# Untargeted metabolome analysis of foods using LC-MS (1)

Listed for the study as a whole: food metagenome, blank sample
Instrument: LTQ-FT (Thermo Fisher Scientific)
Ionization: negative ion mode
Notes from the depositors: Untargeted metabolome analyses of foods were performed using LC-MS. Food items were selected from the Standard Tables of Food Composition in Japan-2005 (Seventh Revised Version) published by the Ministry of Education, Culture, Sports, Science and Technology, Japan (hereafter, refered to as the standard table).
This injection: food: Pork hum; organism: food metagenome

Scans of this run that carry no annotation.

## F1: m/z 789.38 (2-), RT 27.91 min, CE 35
359.31|54 468.26|134 512.27|542 513.32|152
522.55|115 530.44|72 656.15|46 666.55|99
675.83|231 676.46|56 684.32|316 685.07|175
736.99|63 759.62|77 763.51|45 771.62|999
772.36|210 821.57|98 1013.54|69 1030.57|801
1031.68|414 1032.74|79

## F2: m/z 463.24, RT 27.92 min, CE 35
218.18|445 227.19|41 244.12|999 271.22|45
281.20|102 401.30|52 416.97|46 420.26|65
435.49|45 445.14|221

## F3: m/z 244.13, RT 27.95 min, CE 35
112.98|215 129.96|496 210.10|135 227.07|999

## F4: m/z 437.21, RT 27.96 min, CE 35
218.17|999 419.44|41

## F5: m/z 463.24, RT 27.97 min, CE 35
218.19|534 244.27|999 281.05|54 298.39|80
299.37|98 373.09|72 387.28|46 399.46|82
401.12|115 416.86|171 418.90|188 427.24|130
445.31|318

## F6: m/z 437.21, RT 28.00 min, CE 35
218.17|999

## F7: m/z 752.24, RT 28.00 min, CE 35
670.39|106 688.29|82 707.60|134 708.53|51
716.24|109 722.42|40 734.37|999

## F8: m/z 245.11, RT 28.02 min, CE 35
114.03|55 130.04|160 131.09|41 227.10|999
228.18|194

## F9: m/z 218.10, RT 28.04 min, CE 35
87.90|999 146.05|148

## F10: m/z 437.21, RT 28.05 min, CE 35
218.07|999 419.27|58

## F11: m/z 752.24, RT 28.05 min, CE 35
670.15|60 688.26|94 704.20|63 707.56|96
708.39|55 734.28|999

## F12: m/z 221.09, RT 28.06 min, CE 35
73.94|639 84.93|999 91.04|118 160.02|323
177.08|168 184.96|100 203.10|303 204.06|474

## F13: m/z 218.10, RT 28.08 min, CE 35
87.96|999 146.07|128

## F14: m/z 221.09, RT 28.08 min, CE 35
73.98|636 82.80|45 84.91|999 90.93|115
159.99|350 177.15|126 184.76|74 203.23|239
204.05|438

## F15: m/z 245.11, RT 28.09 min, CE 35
130.03|119 131.03|43 227.07|999 228.07|114

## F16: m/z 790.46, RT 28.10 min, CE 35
246.15|107 359.30|60 394.28|134 504.32|113
505.44|43 522.48|999 523.39|51 549.46|48
631.58|87 772.24|119

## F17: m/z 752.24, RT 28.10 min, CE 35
670.46|105 688.36|94 707.60|58 734.35|999

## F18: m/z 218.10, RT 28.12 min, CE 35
87.90|999 146.05|140

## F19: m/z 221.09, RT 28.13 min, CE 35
73.93|711 84.94|999 91.02|50 160.06|408
177.19|164 184.91|49 203.18|174 204.11|503

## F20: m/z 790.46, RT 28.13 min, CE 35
246.23|70 359.34|99 394.29|99 504.26|64
505.40|48 522.39|999 580.55|44 631.45|56
675.44|86 772.11|87

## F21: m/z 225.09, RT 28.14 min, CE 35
181.06|999

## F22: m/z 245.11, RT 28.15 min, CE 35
130.07|97 227.06|999

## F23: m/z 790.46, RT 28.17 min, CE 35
245.97|47 359.28|42 394.13|60 504.42|111
522.48|999 772.26|90

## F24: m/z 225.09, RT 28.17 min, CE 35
181.10|999

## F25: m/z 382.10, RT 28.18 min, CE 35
114.96|53 134.04|200 206.18|999 250.12|325
266.29|175 364.31|49

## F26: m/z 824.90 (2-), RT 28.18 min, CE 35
425.40|288 536.94|133 545.57|83 585.44|135
594.16|324 602.87|999 603.48|388 658.64|99
684.89|79 759.20|92 788.62|99 806.79|817
807.46|786 808.07|136 815.58|104 816.20|261
1188.34|224 1189.80|68 1206.58|625 1207.58|245
1314.77|68 1315.70|82

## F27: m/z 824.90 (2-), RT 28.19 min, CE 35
425.27|354 426.38|59 527.55|55 594.16|195
595.03|51 603.11|999 604.00|211 611.98|84
630.39|49 767.69|154 806.95|205 807.60|442
816.04|260 1189.60|124 1203.72|60 1206.48|210
1207.50|121

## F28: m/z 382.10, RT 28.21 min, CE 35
114.84|53 133.98|195 206.03|999 232.15|41
250.12|197 266.16|230 344.31|70 364.25|82

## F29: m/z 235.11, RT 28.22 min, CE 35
87.92|999 99.06|234 162.89|49 173.93|140
191.09|88 217.06|163 218.13|181

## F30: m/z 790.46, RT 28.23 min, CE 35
246.11|86 359.29|53 377.26|61 394.33|95
395.20|43 504.45|60 505.43|75 522.39|999
523.43|359 631.41|44 675.36|99 773.34|77

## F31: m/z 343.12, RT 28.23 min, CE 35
101.00|181 112.96|329 118.96|290 142.97|371
160.90|225 163.23|71 169.90|87 179.07|999
190.83|75 213.06|88 213.86|198 228.32|56
245.19|61 267.28|66 283.15|62 294.92|84
296.01|167 297.24|173 299.34|141 307.06|597
324.20|88 325.20|361

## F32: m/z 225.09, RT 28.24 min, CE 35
154.10|60 162.97|45 181.04|999 207.13|63

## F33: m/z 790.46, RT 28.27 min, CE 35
246.17|41 359.21|65 394.40|53 395.32|41
504.38|53 505.35|50 522.41|999 523.50|347
675.32|65 773.25|70

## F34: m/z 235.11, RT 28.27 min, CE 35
87.97|999 98.97|275 173.99|173 191.07|103
217.07|79 218.13|252

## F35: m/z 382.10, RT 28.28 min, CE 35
134.07|171 171.04|59 206.12|999 250.06|338
266.20|275 346.05|56 364.26|52

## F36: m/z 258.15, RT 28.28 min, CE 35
129.97|999 196.37|100 197.14|201 240.10|42
241.22|418

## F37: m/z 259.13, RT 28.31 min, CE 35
127.92|76 130.01|76 241.12|999

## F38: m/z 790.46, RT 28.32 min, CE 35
246.22|82 359.34|58 394.40|41 504.44|48
522.42|999 523.44|283 631.52|41 675.41|80
773.11|46

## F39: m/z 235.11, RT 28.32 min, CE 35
87.90|999 98.87|260 174.06|106 191.04|52
217.12|66 218.15|187

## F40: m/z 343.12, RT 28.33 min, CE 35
118.74|423 124.91|107 130.98|132 142.84|257
160.90|469 179.03|999 212.81|133 227.14|246
231.05|612 237.10|554 245.11|566 247.15|289
251.99|478 275.07|170 297.04|643 299.38|145
306.95|346 325.14|109

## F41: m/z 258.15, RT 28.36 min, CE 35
126.99|67 130.07|999 196.39|118 197.28|164
214.14|58 222.03|50 241.15|628

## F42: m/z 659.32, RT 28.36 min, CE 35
375.40|58 401.18|52 416.20|125 433.27|526
436.38|180 478.26|79 523.41|50 530.40|361
544.66|41 554.84|41 582.90|50 597.23|142
613.04|82 615.21|66 617.45|106 624.67|69
628.60|145 629.73|54 641.35|999 642.35|141

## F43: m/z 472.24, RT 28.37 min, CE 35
146.01|41 228.09|136 321.97|53 325.19|347
343.25|999 427.12|47 428.30|48 450.26|68
454.17|257 455.39|472

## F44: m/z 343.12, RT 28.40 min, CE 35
100.96|81 112.99|280 119.08|75 131.02|260
142.92|211 145.10|133 148.85|60 161.05|199
163.02|85 178.33|106 179.01|999 228.17|89
231.37|95 237.11|101 245.20|126 267.08|65
294.49|180 297.17|197 299.24|214 307.04|152
325.19|356 326.16|83

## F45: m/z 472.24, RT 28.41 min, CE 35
145.97|54 150.02|51 209.22|86 228.27|211
229.17|50 322.13|62 325.30|257 326.15|46
334.61|83 343.27|999 381.01|42 404.28|42
410.38|43 426.08|103 430.46|45 437.17|233
454.39|218 455.37|822

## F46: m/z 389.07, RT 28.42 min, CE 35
137.09|53 146.90|104 172.85|80 190.97|999
209.09|122 275.18|40 277.28|115 299.22|647
343.11|232 352.23|60 353.09|111 358.36|59
370.19|235 371.13|255

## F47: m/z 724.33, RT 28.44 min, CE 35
492.41|61 574.30|58 609.43|72 671.35|51
688.16|76 689.39|718 706.35|999 707.44|188

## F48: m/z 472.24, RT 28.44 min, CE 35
145.87|90 224.15|48 228.19|106 325.36|214
326.24|55 343.30|999 426.23|108 428.53|129
436.16|84 437.45|69 438.25|53 454.25|282
455.27|862

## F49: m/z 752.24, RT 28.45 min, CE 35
670.41|105 688.39|74 716.41|48 734.29|999

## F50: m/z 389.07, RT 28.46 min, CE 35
128.85|77 146.80|62 191.01|999 197.27|47
209.11|57 227.52|51 277.07|163 299.14|607
321.15|51 331.51|55 343.08|225 345.29|148
353.22|70 358.19|95 359.24|45 370.31|177
371.23|406

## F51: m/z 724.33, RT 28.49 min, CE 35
492.39|46 671.29|75 688.30|41 689.42|740
706.34|999 707.34|192

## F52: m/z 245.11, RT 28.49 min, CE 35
227.08|999

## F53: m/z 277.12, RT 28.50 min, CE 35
115.05|475 116.05|70 119.01|213 129.15|42
163.11|258 171.15|51 172.04|55 173.08|583
180.10|696 221.17|156 235.23|999 261.13|98

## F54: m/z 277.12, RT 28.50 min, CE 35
106.97|517 108.01|291 113.99|836 115.00|253
171.06|839 172.14|999 188.99|108 233.09|87
234.15|802 260.14|255

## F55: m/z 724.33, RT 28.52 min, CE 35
492.27|60 609.42|70 671.38|77 689.30|665
706.35|999 707.35|129

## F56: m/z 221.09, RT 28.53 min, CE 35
73.85|800 84.92|999 90.95|105 128.99|56
160.06|427 177.12|92 185.01|44 203.23|315
204.15|430

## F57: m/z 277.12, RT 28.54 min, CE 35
107.00|175 115.03|445 116.08|119 119.00|219
127.05|51 129.14|52 163.06|406 171.07|84
172.08|87 173.11|793 180.08|777 221.18|91
235.20|999 261.11|88

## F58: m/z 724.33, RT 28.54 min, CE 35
492.36|57 609.42|52 671.21|48 688.51|62
689.40|626 690.34|234 706.37|999 707.40|500
708.34|51

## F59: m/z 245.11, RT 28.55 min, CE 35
130.06|46 227.13|999

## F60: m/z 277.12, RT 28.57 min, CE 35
106.86|91 114.93|329 115.97|90 119.02|219
127.12|110 129.11|112 163.05|162 173.04|650
180.04|898 218.18|41 221.11|83 235.10|999
261.20|51

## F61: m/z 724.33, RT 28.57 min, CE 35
492.20|47 609.47|107 671.40|75 688.66|121
689.40|659 690.43|302 706.33|999 707.38|559
708.51|61

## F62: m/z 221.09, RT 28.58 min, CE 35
73.96|542 83.03|42 84.96|999 90.97|81
159.98|294 177.04|84 203.12|235 204.08|506

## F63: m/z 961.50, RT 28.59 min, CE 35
559.45|145 571.36|48 589.41|215 735.47|107
814.62|46 832.46|362 833.26|54 913.31|44
925.57|68 943.50|999
